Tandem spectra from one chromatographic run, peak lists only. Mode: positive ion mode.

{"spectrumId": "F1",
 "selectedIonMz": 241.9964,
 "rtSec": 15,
 "peak_list": [[106.946, 538], [112.919, 452], [121.031, 505], [136.063, 484], [136.996, 495], [141.985, 570], [148.016, 709], [153.971, 473], [156.005, 527], [159.997, 484], [170.973, 473], [181.945, 473], [190.956, 624], [194.024, 1000], [198.070, 893], [198.933, 807], [198.950, 495], [200.976, 602], [201.970, 462], [203.052, 484], [206.998, 495], [212.033, 527], [213.915, 591], [214.006, 602], [215.093, 516], [216.083, 462], [216.950, 495], [240.003, 860]]}

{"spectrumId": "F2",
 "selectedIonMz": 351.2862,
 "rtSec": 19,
 "peak_list": [[102.088, 132], [106.048, 132], [113.070, 165], [121.090, 132], [133.961, 181], [141.062, 145], [142.042, 142], [160.128, 145], [175.117, 139], [176.098, 406], [177.989, 152], [207.013, 161], [211.023, 219], [212.997, 158], [218.172, 548], [223.068, 161], [225.119, 181], [233.053, 142], [259.027, 158], [261.068, 197], [262.743, 145], [263.014, 145], [288.101, 145], [290.131, 139], [308.130, 142], [341.161, 194], [349.084, 135], [351.285, 1000]]}

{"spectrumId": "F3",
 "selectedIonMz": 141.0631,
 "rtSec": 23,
 "peak_list": [[93.048, 380], [97.962, 388], [99.072, 405], [102.009, 438], [105.012, 504], [121.036, 727], [122.038, 331], [124.111, 380], [125.097, 405], [139.046, 1000], [139.072, 124]]}

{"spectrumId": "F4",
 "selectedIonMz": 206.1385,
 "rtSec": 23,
 "peak_list": [[95.045, 537], [130.936, 484], [160.131, 358], [164.119, 526], [165.056, 421], [168.002, 653], [170.105, 442], [171.059, 495], [176.971, 537], [187.090, 368], [188.120, 284], [189.129, 389], [206.138, 1000]]}

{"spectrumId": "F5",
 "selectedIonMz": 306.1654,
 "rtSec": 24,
 "peak_list": [[106.044, 390], [129.016, 362], [129.064, 381], [130.044, 381], [132.090, 467], [147.074, 419], [148.082, 371], [173.025, 514], [174.994, 352], [175.069, 1000], [191.121, 428], [192.086, 524], [201.967, 524], [204.994, 343], [208.062, 362], [219.010, 457], [227.196, 543], [235.004, 343], [246.278, 362], [248.177, 409], [258.144, 448], [259.021, 352], [260.207, 400], [263.082, 505], [269.153, 371], [288.216, 524], [304.161, 400], [306.169, 448]]}

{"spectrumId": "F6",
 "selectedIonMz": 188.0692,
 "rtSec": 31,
 "peak_list": [[106.106, 152], [112.022, 177], [115.053, 120], [118.061, 173], [119.067, 152], [128.041, 99], [129.947, 113], [142.064, 219], [142.120, 141], [142.981, 219], [143.069, 198], [143.114, 156], [144.079, 251], [145.075, 57], [145.926, 159], [146.057, 339], [147.968, 85], [169.004, 127], [170.055, 170], [171.059, 163], [186.113, 138], [188.067, 1000]]}

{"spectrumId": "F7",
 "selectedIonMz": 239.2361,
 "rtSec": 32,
 "peak_list": [[144.080, 363], [154.926, 488], [161.997, 475], [165.921, 425], [166.086, 500], [176.128, 738], [179.024, 400], [209.054, 88], [210.986, 350], [216.910, 475], [219.009, 1000], [227.037, 662], [236.942, 525], [239.240, 662]]}

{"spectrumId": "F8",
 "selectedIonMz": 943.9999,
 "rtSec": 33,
 "peak_list": [[179.882, 290], [251.101, 263], [279.139, 219], [283.036, 456], [313.121, 202], [342.925, 263], [363.698, 298], [373.771, 395], [412.034, 272], [428.936, 272], [472.953, 386], [525.975, 211], [626.803, 202], [652.069, 342], [669.651, 307], [681.527, 386], [709.361, 202], [724.537, 132], [725.919, 123], [727.239, 70], [801.116, 123], [817.164, 307], [827.063, 360], [859.913, 307], [921.754, 237], [922.938, 53], [943.996, 1000]]}

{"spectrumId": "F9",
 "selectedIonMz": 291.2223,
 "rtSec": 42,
 "peak_list": [[102.100, 124], [130.122, 151], [133.062, 179], [134.065, 227], [140.102, 203], [142.118, 187], [143.841, 195], [151.032, 135], [160.132, 1000], [161.056, 124], [161.135, 167], [176.849, 124], [183.115, 147], [199.090, 179], [219.939, 167], [229.114, 143], [254.182, 187], [258.036, 127], [273.214, 378]]}

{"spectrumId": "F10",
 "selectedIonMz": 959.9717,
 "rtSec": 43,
 "peak_list": [[188.066, 241], [205.099, 198], [227.088, 185], [228.076, 161], [253.944, 290], [352.394, 327], [468.131, 179], [477.304, 346], [511.845, 271], [535.861, 173], [630.880, 117], [650.246, 290], [674.010, 130], [675.996, 253], [697.318, 383], [715.992, 185], [718.518, 222], [741.341, 309], [748.451, 228], [775.820, 185], [812.920, 179], [854.850, 130], [855.031, 247], [858.800, 265], [864.109, 179], [957.949, 173], [958.011, 309], [959.973, 1000]]}

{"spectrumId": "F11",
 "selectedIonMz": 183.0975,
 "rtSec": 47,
 "peak_list": [[102.946, 95], [104.969, 67], [112.022, 82], [113.950, 62], [123.056, 57], [123.078, 93], [125.982, 65], [129.061, 38], [136.072, 92], [140.953, 56], [141.955, 229], [144.154, 51], [146.975, 72], [151.916, 31], [156.134, 72], [159.968, 116], [166.052, 54], [181.050, 62], [181.080, 159], [183.097, 1000]]}

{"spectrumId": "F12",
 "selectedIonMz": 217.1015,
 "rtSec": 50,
 "peak_list": [[125.091, 771], [138.090, 623], [152.029, 410], [158.070, 803], [173.059, 606], [174.986, 541], [196.066, 852], [196.953, 640], [199.138, 1000], [201.993, 574], [203.177, 311], [206.767, 689], [215.070, 541]]}

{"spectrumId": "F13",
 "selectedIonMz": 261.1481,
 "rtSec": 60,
 "peak_list": [[128.989, 458], [130.047, 438], [132.096, 1000], [133.103, 583], [155.097, 448], [213.006, 396], [213.081, 333], [219.989, 396], [243.130, 479], [245.164, 135]]}

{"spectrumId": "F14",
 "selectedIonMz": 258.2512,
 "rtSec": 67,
 "peak_list": [[113.964, 442], [148.026, 488], [150.055, 186], [158.962, 325], [160.928, 453], [167.080, 535], [173.072, 465], [177.106, 372], [177.947, 372], [192.991, 186], [196.180, 419], [199.093, 337], [215.067, 58], [219.010, 291], [221.035, 581], [240.148, 360], [244.109, 535], [256.143, 523], [256.255, 1000]]}

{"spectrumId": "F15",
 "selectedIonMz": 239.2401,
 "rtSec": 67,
 "peak_list": [[95.097, 1000], [98.969, 650], [109.097, 883], [136.979, 583], [138.132, 633], [146.992, 733], [162.053, 800], [168.978, 733], [181.077, 616], [183.096, 766], [191.044, 667], [200.894, 733], [205.050, 700], [218.004, 850], [219.143, 700], [222.998, 750], [223.064, 567]]}

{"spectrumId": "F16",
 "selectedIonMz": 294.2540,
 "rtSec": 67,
 "peak_list": [[142.123, 217], [155.146, 264], [160.028, 225], [160.131, 1000], [161.132, 209], [179.063, 364], [202.814, 349], [235.047, 341], [240.052, 132], [247.106, 310], [277.045, 364], [279.053, 279], [279.233, 264], [284.703, 264]]}

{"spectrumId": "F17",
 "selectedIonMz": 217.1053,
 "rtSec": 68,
 "peak_list": [[111.043, 236], [136.942, 312], [156.060, 198], [157.083, 268], [171.972, 580], [174.092, 191], [199.065, 287], [200.052, 185], [201.007, 178], [214.924, 236], [217.104, 1000]]}

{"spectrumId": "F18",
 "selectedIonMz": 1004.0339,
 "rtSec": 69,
 "peak_list": [[158.015, 179], [159.010, 185], [225.104, 298], [245.108, 271], [325.030, 225], [483.432, 40], [590.825, 298], [691.906, 219], [707.842, 285], [845.821, 93], [897.835, 106], [917.422, 93], [924.639, 99], [927.103, 225], [943.993, 1000], [944.080, 172], [944.398, 212], [944.995, 245], [945.493, 106], [945.903, 139], [946.013, 258], [947.036, 93], [949.732, 179], [977.020, 166], [979.560, 79], [988.462, 232]]}

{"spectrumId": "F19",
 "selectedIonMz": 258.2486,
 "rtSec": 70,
 "peak_list": [[100.047, 603], [101.017, 764], [126.076, 485], [132.097, 750], [133.986, 529], [157.076, 588], [179.114, 1000], [195.115, 471], [214.921, 412], [222.862, 485], [238.222, 529], [239.153, 529], [250.975, 147], [256.121, 456]]}

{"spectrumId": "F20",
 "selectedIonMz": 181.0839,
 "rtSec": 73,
 "peak_list": [[113.956, 746], [124.051, 491], [130.051, 813], [141.952, 695], [142.085, 136], [142.957, 796], [144.173, 271], [149.977, 102], [165.089, 1000], [179.106, 712], [181.080, 813]]}

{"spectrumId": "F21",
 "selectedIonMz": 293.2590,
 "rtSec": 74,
 "peak_list": [[89.994, 392], [137.056, 343], [140.109, 402], [142.123, 784], [160.130, 1000], [161.054, 324], [161.130, 304], [203.941, 304], [219.169, 510], [231.106, 255], [234.008, 265], [235.026, 402], [247.015, 481], [250.994, 304], [261.947, 265], [273.207, 353], [273.230, 324], [274.221, 412], [275.062, 294], [275.108, 363], [283.157, 431], [291.241, 402]]}

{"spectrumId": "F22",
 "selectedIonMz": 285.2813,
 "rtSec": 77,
 "peak_list": [[83.040, 222], [109.064, 125], [111.148, 179], [183.102, 121], [191.000, 148], [218.916, 148], [223.078, 156], [228.001, 167], [237.040, 152], [238.984, 132], [242.925, 148], [243.127, 163], [243.229, 245], [251.167, 167], [252.924, 218], [254.191, 171], [259.935, 156], [263.001, 144], [265.165, 97], [267.126, 148], [267.161, 140], [268.190, 105], [269.133, 144], [281.081, 163], [283.150, 276], [283.247, 148], [283.298, 156], [285.281, 1000]]}

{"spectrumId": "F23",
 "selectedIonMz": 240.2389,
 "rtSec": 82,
 "peak_list": [[121.965, 569], [124.967, 765], [125.010, 196], [128.921, 647], [155.978, 726], [175.031, 1000], [183.099, 765], [187.147, 667], [198.975, 784], [219.983, 765], [221.121, 608], [225.146, 882]]}

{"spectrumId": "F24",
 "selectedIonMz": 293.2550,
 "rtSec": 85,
 "peak_list": [[96.076, 154], [112.107, 318], [119.044, 125], [121.090, 218], [123.036, 129], [132.077, 164], [133.060, 146], [140.043, 171], [142.125, 143], [158.113, 175], [160.130, 1000], [161.131, 432], [165.049, 161], [182.082, 225], [185.097, 132], [205.025, 125], [207.065, 132], [211.099, 136], [211.165, 118], [234.151, 121], [235.041, 136], [247.882, 143], [250.950, 143], [253.085, 146], [272.851, 129], [273.217, 132], [274.201, 118], [291.081, 150]]}

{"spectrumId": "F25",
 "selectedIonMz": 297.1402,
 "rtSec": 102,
 "peak_list": [[109.099, 104], [120.078, 149], [137.121, 117], [151.142, 127], [166.077, 162], [176.035, 127], [184.783, 123], [212.075, 65], [239.061, 169], [239.089, 107], [249.128, 107], [250.169, 130], [252.137, 120], [257.247, 133], [257.301, 42], [258.852, 153], [259.041, 130], [274.963, 120], [279.132, 182], [280.118, 136], [281.116, 130], [297.140, 1000]]}

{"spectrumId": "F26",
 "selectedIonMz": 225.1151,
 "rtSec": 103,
 "peak_list": [[113.958, 235], [123.082, 247], [138.181, 228], [141.959, 179], [158.957, 198], [163.068, 216], [171.896, 241], [173.130, 228], [180.117, 296], [185.019, 198], [195.869, 340], [207.050, 198], [209.112, 235], [209.149, 161], [223.058, 99], [223.093, 1000], [223.138, 56], [225.112, 562]]}

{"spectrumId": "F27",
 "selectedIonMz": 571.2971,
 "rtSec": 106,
 "peak_list": [[140.975, 339], [145.054, 411], [244.934, 259], [279.126, 268], [283.110, 277], [287.059, 232], [295.130, 411], [297.143, 1000], [297.280, 134], [298.154, 375], [319.130, 107], [368.920, 375], [414.895, 170], [434.925, 170], [443.307, 357], [453.526, 455], [456.034, 295], [473.248, 420], [531.164, 223], [553.430, 152]]}

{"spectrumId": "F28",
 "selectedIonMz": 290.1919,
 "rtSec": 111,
 "peak_list": [[93.987, 199], [102.088, 203], [115.049, 230], [119.058, 217], [123.040, 704], [123.060, 226], [139.038, 1000], [142.123, 217], [146.994, 265], [149.045, 142], [153.069, 221], [160.133, 265], [160.164, 203], [165.051, 181], [169.118, 217], [174.981, 195], [184.992, 199], [207.062, 150], [207.833, 53], [232.067, 203], [251.007, 195], [253.190, 142], [256.131, 186], [272.182, 124], [273.075, 53], [273.212, 363]]}

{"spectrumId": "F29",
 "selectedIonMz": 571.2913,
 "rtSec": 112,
 "peak_list": [[195.031, 90], [223.091, 22], [227.028, 96], [275.161, 112], [277.851, 57], [279.146, 96], [283.114, 128], [297.040, 44], [297.138, 1000], [297.791, 57], [298.144, 87], [298.321, 36], [299.148, 137], [300.224, 68], [319.112, 79], [386.028, 87], [388.071, 115], [396.055, 98], [419.073, 87], [421.023, 68], [448.261, 60], [458.166, 76], [469.877, 87], [511.468, 158], [527.510, 137]]}

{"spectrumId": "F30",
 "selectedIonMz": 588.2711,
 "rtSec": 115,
 "peak_list": [[139.044, 750], [172.063, 1000], [201.027, 942], [229.078, 615], [236.887, 788], [241.136, 769], [249.065, 1000], [276.086, 769], [292.890, 538], [293.289, 461], [297.147, 904], [313.116, 827], [324.076, 942], [355.085, 711], [356.985, 846], [378.178, 673], [383.093, 904], [427.153, 711], [442.838, 385], [476.070, 538], [477.104, 519], [512.165, 558], [518.064, 846], [522.217, 615], [564.922, 500], [581.963, 750], [585.304, 730], [586.128, 538]]}

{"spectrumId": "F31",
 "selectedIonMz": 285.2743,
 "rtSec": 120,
 "peak_list": [[125.088, 541], [127.068, 203], [128.982, 554], [194.001, 149], [194.076, 622], [196.898, 81], [210.960, 581], [221.062, 230], [223.083, 581], [225.021, 216], [225.089, 541], [227.010, 486], [243.217, 554], [245.002, 675], [252.921, 622], [266.141, 338], [269.228, 513], [269.267, 662], [271.227, 297], [275.052, 189], [283.074, 486], [283.155, 1000], [283.274, 297]]}

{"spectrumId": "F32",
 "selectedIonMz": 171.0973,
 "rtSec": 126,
 "peak_list": [[126.094, 226], [130.004, 559], [132.001, 209], [132.922, 79], [141.050, 288], [151.068, 237], [169.051, 237], [171.097, 1000]]}

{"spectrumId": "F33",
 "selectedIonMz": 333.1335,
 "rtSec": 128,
 "peak_list": [[137.056, 500], [138.062, 641], [147.040, 424], [150.058, 402], [164.081, 337], [166.078, 522], [167.063, 489], [168.073, 641], [175.110, 402], [195.070, 446], [195.098, 457], [205.025, 543], [207.216, 478], [213.058, 293], [219.055, 489], [243.106, 402], [253.165, 424], [262.092, 467], [275.055, 326], [283.094, 1000], [288.095, 500], [294.821, 565], [304.081, 609], [305.087, 565], [313.153, 565], [315.150, 283], [316.126, 500]]}

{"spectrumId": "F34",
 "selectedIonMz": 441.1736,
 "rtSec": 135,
 "peak_list": [[189.874, 911], [210.048, 482], [215.058, 571], [226.094, 500], [239.067, 785], [284.858, 286], [298.077, 1000], [348.999, 589], [370.194, 607], [394.160, 161]]}

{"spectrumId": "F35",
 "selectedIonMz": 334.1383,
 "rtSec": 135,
 "peak_list": [[105.035, 356], [106.036, 443], [116.045, 365], [117.051, 374], [121.086, 356], [122.040, 530], [123.036, 400], [133.048, 400], [137.057, 1000], [146.060, 504], [149.060, 461], [167.066, 974], [168.066, 365], [183.078, 435], [184.070, 365], [186.092, 522], [188.074, 339], [189.069, 417], [194.990, 461], [202.024, 348], [205.099, 800], [242.947, 409], [243.009, 330], [244.993, 426], [257.244, 356], [259.063, 705], [271.089, 356], [317.114, 443]]}

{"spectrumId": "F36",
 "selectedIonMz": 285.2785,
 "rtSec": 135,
 "peak_list": [[125.022, 354], [130.063, 386], [139.107, 236], [143.069, 323], [147.117, 425], [185.092, 110], [216.968, 354], [217.103, 307], [223.004, 307], [223.098, 339], [225.051, 213], [227.106, 331], [228.994, 165], [239.006, 331], [239.150, 346], [242.008, 323], [247.131, 465], [249.112, 331], [253.139, 346], [259.050, 315], [265.249, 291], [276.026, 197], [279.083, 378], [281.983, 173], [283.110, 260], [283.147, 1000], [285.276, 567]]}

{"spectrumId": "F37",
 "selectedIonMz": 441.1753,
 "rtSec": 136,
 "peak_list": [[85.894, 257], [167.067, 251], [172.040, 240], [182.091, 180], [227.064, 213], [242.975, 257], [243.102, 246], [243.214, 66], [251.123, 202], [268.116, 208], [288.057, 175], [303.083, 213], [306.028, 284], [318.930, 273], [341.092, 295], [355.231, 240], [384.192, 175], [401.084, 55], [401.196, 191], [404.263, 158], [413.106, 175], [425.313, 169], [439.068, 169], [439.206, 164], [439.235, 202], [441.175, 1000]]}

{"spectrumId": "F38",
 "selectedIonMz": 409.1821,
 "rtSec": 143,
 "peak_list": [[84.096, 200], [135.970, 226], [139.001, 163], [152.842, 216], [235.096, 211], [235.786, 163], [236.122, 195], [237.286, 258], [278.156, 242], [281.081, 211], [301.177, 137], [311.929, 216], [323.141, 253], [330.014, 111], [332.774, 268], [335.036, 179], [345.309, 237], [347.966, 147], [349.192, 226], [357.862, 163], [364.811, 216], [369.321, 232], [372.714, 174], [384.352, 121], [392.230, 295], [397.120, 305], [407.044, 174], [409.182, 1000]]}

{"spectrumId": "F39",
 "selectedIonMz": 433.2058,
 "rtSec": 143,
 "peak_list": [[140.911, 152], [141.154, 101], [212.115, 124], [251.120, 143], [257.087, 134], [265.107, 138], [280.075, 244], [295.047, 120], [295.187, 115], [299.125, 221], [303.100, 152], [304.060, 212], [314.034, 175], [314.175, 184], [315.079, 171], [315.701, 184], [351.181, 152], [371.201, 175], [387.906, 217], [412.042, 143], [412.863, 147], [430.186, 166], [431.131, 157], [431.185, 166], [431.301, 203], [433.203, 1000]]}

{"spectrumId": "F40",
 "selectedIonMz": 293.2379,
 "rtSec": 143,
 "peak_list": [[97.087, 284], [102.090, 176], [108.141, 318], [139.060, 176], [140.047, 473], [142.118, 338], [147.039, 230], [160.131, 1000], [169.102, 115], [207.059, 128], [218.969, 331], [233.044, 88], [234.078, 378], [237.013, 230], [247.735, 122], [257.167, 236], [266.102, 149], [273.210, 216], [275.108, 263]]}

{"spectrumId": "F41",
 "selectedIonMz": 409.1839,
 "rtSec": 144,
 "peak_list": [[143.955, 291], [227.058, 179], [229.054, 218], [235.090, 179], [254.157, 229], [267.301, 145], [268.083, 207], [269.038, 235], [281.071, 246], [288.023, 240], [306.885, 156], [318.984, 173], [323.020, 257], [325.798, 168], [340.221, 173], [347.996, 162], [350.193, 179], [350.405, 179], [352.954, 190], [354.212, 335], [364.055, 257], [365.115, 251], [370.209, 229], [394.088, 268], [407.048, 257], [407.215, 413], [407.249, 156], [409.182, 1000]]}

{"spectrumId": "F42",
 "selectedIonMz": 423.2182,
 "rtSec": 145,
 "peak_list": [[97.087, 246], [123.078, 257], [158.924, 251], [161.072, 177], [166.080, 223], [189.970, 234], [196.091, 211], [207.062, 297], [225.137, 126], [249.109, 211], [272.063, 263], [291.088, 154], [299.170, 229], [304.057, 137], [310.069, 246], [339.165, 229], [342.991, 183], [343.979, 103], [354.283, 200], [359.045, 126], [369.665, 251], [383.213, 263], [385.113, 171], [385.218, 160], [387.131, 200], [397.239, 274], [404.099, 246], [423.215, 1000]]}

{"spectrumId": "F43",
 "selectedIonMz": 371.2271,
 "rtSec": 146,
 "peak_list": [[133.076, 183], [149.089, 248], [156.060, 153], [177.105, 495], [178.114, 109], [196.937, 153], [213.078, 193], [264.100, 153], [270.231, 158], [292.057, 104], [303.675, 248], [309.130, 158], [326.173, 188], [328.342, 109], [328.761, 79], [329.201, 104], [329.739, 168], [337.693, 223], [353.231, 213], [369.149, 262], [369.196, 168], [369.229, 223], [369.283, 193], [371.225, 1000]]}

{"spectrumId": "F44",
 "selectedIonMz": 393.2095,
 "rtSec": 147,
 "peak_list": [[97.035, 105], [129.095, 81], [149.021, 81], [164.985, 91], [167.064, 93], [168.069, 93], [178.096, 76], [183.068, 97], [183.110, 83], [188.093, 103], [200.996, 101], [208.108, 81], [238.090, 81], [238.136, 78], [265.126, 95], [301.011, 76], [304.793, 81], [318.703, 95], [320.201, 68], [357.843, 78], [372.968, 81], [374.238, 87], [375.115, 70], [377.977, 111], [381.926, 107], [385.395, 91], [391.096, 66], [393.211, 1000]]}

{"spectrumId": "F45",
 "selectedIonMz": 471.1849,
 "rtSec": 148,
 "peak_list": [[125.925, 218], [151.056, 140], [174.029, 52], [219.058, 104], [243.121, 159], [252.048, 110], [283.115, 123], [283.147, 140], [284.096, 136], [284.153, 136], [296.978, 123], [303.118, 140], [308.103, 130], [320.988, 88], [325.066, 136], [325.249, 140], [333.149, 153], [349.144, 88], [361.996, 78], [363.050, 58], [373.048, 133], [399.178, 169], [419.244, 81], [423.092, 81], [455.257, 101], [468.252, 133], [469.169, 224], [471.183, 1000]]}

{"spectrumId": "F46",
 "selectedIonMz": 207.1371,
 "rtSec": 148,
 "peak_list": [[98.874, 325], [125.100, 675], [141.090, 625], [141.138, 587], [159.103, 513], [162.099, 375], [168.973, 488], [170.015, 350], [181.026, 600], [189.126, 413], [205.085, 488], [207.138, 1000]]}

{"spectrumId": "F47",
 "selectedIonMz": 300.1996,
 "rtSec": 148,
 "peak_list": [[102.088, 174], [125.040, 161], [135.111, 174], [140.135, 165], [147.120, 188], [149.057, 225], [170.080, 161], [191.066, 183], [193.132, 271], [205.094, 211], [205.841, 188], [234.115, 179], [239.083, 179], [245.146, 156], [256.096, 170], [257.247, 569], [262.047, 248], [263.131, 298], [263.250, 216], [263.939, 225], [281.168, 174], [284.183, 165], [285.113, 179], [297.902, 165], [298.066, 257], [298.132, 161], [298.166, 165], [300.198, 1000]]}

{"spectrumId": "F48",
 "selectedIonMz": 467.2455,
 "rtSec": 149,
 "peak_list": [[111.035, 245], [115.051, 245], [165.054, 209], [167.064, 227], [168.005, 362], [175.105, 209], [194.082, 209], [200.108, 245], [209.071, 264], [214.108, 227], [221.071, 301], [223.103, 276], [233.074, 221], [239.006, 301], [279.127, 196], [288.155, 276], [295.119, 239], [303.988, 221], [323.110, 251], [324.141, 405], [350.078, 282], [354.167, 239], [383.008, 251], [425.149, 227], [446.522, 301], [450.995, 233], [459.679, 264], [467.244, 1000]]}

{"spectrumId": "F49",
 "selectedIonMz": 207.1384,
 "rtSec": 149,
 "peak_list": [[95.082, 732], [113.059, 714], [121.094, 857], [128.942, 822], [130.079, 696], [140.069, 786], [140.104, 179], [163.872, 661], [195.065, 464], [205.042, 982], [205.089, 1000]]}

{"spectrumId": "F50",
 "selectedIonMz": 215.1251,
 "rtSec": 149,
 "peak_list": [[105.037, 906], [117.060, 773], [125.057, 849], [130.997, 679], [142.981, 1000], [162.058, 698], [174.991, 849], [177.936, 736], [179.104, 698], [180.024, 264], [195.067, 736], [199.138, 1000], [213.070, 981], [213.151, 792]]}

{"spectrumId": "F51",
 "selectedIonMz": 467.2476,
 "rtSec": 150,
 "peak_list": [[124.038, 87], [130.995, 103], [201.007, 112], [202.956, 96], [211.038, 94], [213.101, 110], [246.172, 98], [265.259, 73], [282.133, 66], [287.126, 91], [317.059, 110], [341.250, 152], [343.087, 47], [343.120, 63], [348.943, 68], [353.007, 98], [355.235, 80], [375.184, 68], [379.130, 70], [380.014, 82], [393.208, 89], [406.860, 80], [408.331, 82], [415.139, 66], [448.092, 82], [451.113, 101], [457.744, 80], [467.247, 1000]]}

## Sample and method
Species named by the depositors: Homo sapiens
MS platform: maXis
Title: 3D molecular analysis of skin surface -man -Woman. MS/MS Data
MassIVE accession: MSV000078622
